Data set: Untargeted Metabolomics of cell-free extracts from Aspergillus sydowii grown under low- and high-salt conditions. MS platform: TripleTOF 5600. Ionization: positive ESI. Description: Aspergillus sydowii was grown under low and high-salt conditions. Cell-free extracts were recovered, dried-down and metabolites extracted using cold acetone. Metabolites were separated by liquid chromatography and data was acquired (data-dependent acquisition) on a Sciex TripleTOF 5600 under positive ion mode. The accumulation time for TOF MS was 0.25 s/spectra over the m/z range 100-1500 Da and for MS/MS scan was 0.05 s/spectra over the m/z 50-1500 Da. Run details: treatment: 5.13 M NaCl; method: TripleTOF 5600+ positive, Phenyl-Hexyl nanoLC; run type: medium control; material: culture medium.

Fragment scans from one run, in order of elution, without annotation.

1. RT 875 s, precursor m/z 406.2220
123.117[0.445] / 124.112[0.245] / 143.096[0.416] / 145.050[0.272] / 190.128[0.274] / 202.107[1.000] / 216.127[0.505] / 245.151[0.299] / 346.155[0.277] / 361.217[0.395]

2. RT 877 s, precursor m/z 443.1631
115.042[0.107] / 123.117[0.120] / 171.077[0.651] / 184.137[0.105] / 202.110[0.240] / 228.124[0.823] / 229.128[1.000] / 234.188[0.127] / 397.152[0.110] / 425.159[0.137]

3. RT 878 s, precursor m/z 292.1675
123.124[0.153] / 143.092[0.137] / 160.949[0.146] / 168.102[0.385] / 185.105[0.314] / 188.982[0.322] / 202.110[1.000] / 234.018[0.483] / 239.101[0.160] / 292.168[0.892]

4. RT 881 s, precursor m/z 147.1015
61.031[0.253] / 89.061[1.000]

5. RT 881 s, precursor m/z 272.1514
132.108[0.043] / 140.107[1.000] / 173.010[0.072] / 213.161[0.031] / 227.036[0.155] / 230.223[0.041] / 231.018[0.124] / 254.175[0.135] / 254.204[0.043] / 255.139[0.098]

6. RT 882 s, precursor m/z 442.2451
123.118[0.038] / 159.069[0.030] / 171.067[0.021] / 216.125[0.300] / 228.125[0.348] / 242.144[0.013] / 242.160[0.014] / 310.187[0.012] / 310.210[0.014] / 442.244[1.000]

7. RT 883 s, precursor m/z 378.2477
123.119[0.555] / 184.133[0.710] / 202.109[1.000] / 245.151[0.454] / 284.176[0.320] / 284.191[0.367] / 302.201[0.563] / 324.213[0.430] / 345.242[0.289] / 378.251[0.273]

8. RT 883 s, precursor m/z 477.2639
133.089[0.375] / 177.109[0.165] / 178.071[0.280] / 222.100[0.350] / 261.159[0.230] / 266.127[0.322] / 327.209[0.159] / 441.796[0.189] / 441.819[0.161] / 460.249[1.000]

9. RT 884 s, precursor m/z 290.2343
143.094[0.051] / 171.137[0.648] / 202.100[0.071] / 202.111[0.075] / 202.126[0.037] / 203.111[0.029] / 232.031[0.026] / 237.152[0.048] / 271.179[0.025] / 290.234[1.000]

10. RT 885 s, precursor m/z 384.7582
123.118[0.376] / 184.135[0.331] / 193.138[0.750] / 202.105[1.000] / 203.109[0.293] / 245.151[0.274] / 281.057[0.267] / 284.185[0.433] / 311.707[0.294] / 361.753[0.730]

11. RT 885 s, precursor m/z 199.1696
69.073[0.377] / 71.053[0.025] / 83.089[0.040] / 111.120[1.000] / 143.012[0.035] / 151.046[0.036] / 157.063[0.074] / 181.081[0.059] / 181.121[0.059] / 199.172[0.567]

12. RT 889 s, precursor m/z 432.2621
123.116[0.681] / 143.094[0.472] / 202.109[1.000] / 216.129[0.634] / 217.123[0.291] / 250.161[0.312] / 298.162[0.519] / 332.711[0.360] / 346.160[0.303] / 360.890[0.456]

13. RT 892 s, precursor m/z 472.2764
87.047[1.000] / 193.145[0.263] / 202.104[0.192] / 202.113[0.457] / 203.110[0.308] / 219.135[0.460] / 258.184[0.195] / 284.178[0.364] / 427.274[0.335] / 455.250[0.230]

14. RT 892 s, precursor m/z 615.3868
159.062[0.006] / 200.166[0.031] / 216.123[0.183] / 298.188[0.008] / 298.208[0.007] / 318.202[0.006] / 371.239[0.022] / 401.266[0.135] / 401.296[0.010] / 615.386[1.000]

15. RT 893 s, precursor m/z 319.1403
120.081[0.036] / 143.093[0.047] / 202.109[0.091] / 205.074[0.127] / 233.166[0.106] / 259.246[0.044] / 261.161[1.000] / 273.136[0.449] / 301.140[0.034] / 319.136[0.269]

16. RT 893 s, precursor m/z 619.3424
123.117[0.018] / 202.107[0.042] / 216.123[0.145] / 261.166[0.017] / 358.224[0.028] / 365.194[0.013] / 405.228[0.390] / 416.232[0.037] / 572.336[0.021] / 619.346[1.000]

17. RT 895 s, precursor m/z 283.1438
123.078[0.035] / 123.113[0.024] / 135.081[0.019] / 135.093[0.025] / 165.902[0.055] / 195.950[0.030] / 202.106[0.106] / 249.095[0.034] / 283.142[1.000]

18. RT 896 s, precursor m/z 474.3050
199.135[0.038] / 201.115[0.066] / 202.120[0.020] / 215.128[0.291] / 216.118[0.031] / 229.144[0.033] / 260.179[0.020] / 284.185[0.036] / 456.154[0.055] / 474.302[1.000]

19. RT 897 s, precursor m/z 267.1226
129.073[0.076] / 179.063[0.081] / 181.071[0.138] / 219.140[0.073] / 220.208[1.000] / 221.081[0.072] / 225.105[0.071] / 231.098[0.072] / 231.140[0.081] / 249.131[0.693]

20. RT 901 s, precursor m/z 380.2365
123.117[0.280] / 143.095[0.319] / 145.047[0.133] / 190.125[0.159] / 202.108[1.000] / 203.116[0.197] / 243.145[0.138] / 256.830[0.283] / 257.162[0.279] / 380.232[0.487]

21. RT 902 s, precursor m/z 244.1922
133.105[0.127] / 149.131[0.181] / 157.034[0.170] / 163.147[0.248] / 198.128[0.151] / 209.155[1.000] / 227.132[0.143] / 227.162[0.198] / 227.176[0.119] / 244.189[0.846]

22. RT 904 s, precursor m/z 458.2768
123.116[0.025] / 145.053[0.021] / 176.095[0.015] / 201.107[0.024] / 202.108[0.089] / 216.123[0.133] / 244.157[0.107] / 245.152[0.015] / 258.171[0.165] / 458.279[1.000]

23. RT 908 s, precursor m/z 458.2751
123.121[0.022] / 145.051[0.026] / 162.073[0.031] / 202.106[0.273] / 216.118[0.051] / 228.118[0.064] / 244.158[0.107] / 258.172[0.049] / 326.235[0.022] / 458.274[1.000]

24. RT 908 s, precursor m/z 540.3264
89.062[0.802] / 133.086[1.000] / 134.094[0.241] / 177.110[0.623] / 269.136[0.512] / 283.052[0.292] / 393.094[0.275] / 419.229[0.284] / 485.295[0.458] / 522.271[0.396]

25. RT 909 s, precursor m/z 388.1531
130.096[0.038] / 149.099[0.043] / 158.092[0.040] / 202.107[0.076] / 213.059[0.114] / 266.997[0.029] / 344.186[0.146] / 355.069[0.174] / 371.102[0.033] / 388.155[1.000]

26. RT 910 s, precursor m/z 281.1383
107.084[0.227] / 111.046[0.198] / 129.054[0.534] / 135.083[1.000] / 147.073[0.228] / 151.029[0.193] / 202.109[0.201] / 225.150[0.188] / 263.132[0.407] / 265.028[0.153]

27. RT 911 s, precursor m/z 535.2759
218.129[0.692] / 231.117[0.167] / 253.134[0.174] / 275.168[0.316] / 285.178[0.164] / 346.181[0.491] / 347.186[0.250] / 402.240[0.171] / 505.279[0.274] / 535.280[1.000]

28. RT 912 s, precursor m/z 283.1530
131.070[0.274] / 135.080[1.000] / 195.950[0.175] / 205.153[0.307] / 219.148[0.397] / 265.095[0.262] / 265.148[0.357] / 265.184[0.502] / 267.005[0.292] / 283.151[0.342]

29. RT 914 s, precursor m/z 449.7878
123.116[0.098] / 159.061[0.087] / 202.107[0.220] / 216.122[0.326] / 285.192[0.156] / 292.681[0.104] / 342.732[0.254] / 399.741[0.164] / 413.794[0.147] / 449.790[1.000]

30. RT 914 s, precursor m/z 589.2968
123.115[0.027] / 202.103[0.033] / 202.114[0.022] / 216.125[0.146] / 328.181[0.131] / 335.150[0.021] / 375.178[0.681] / 401.184[0.038] / 457.242[0.030] / 589.301[1.000]
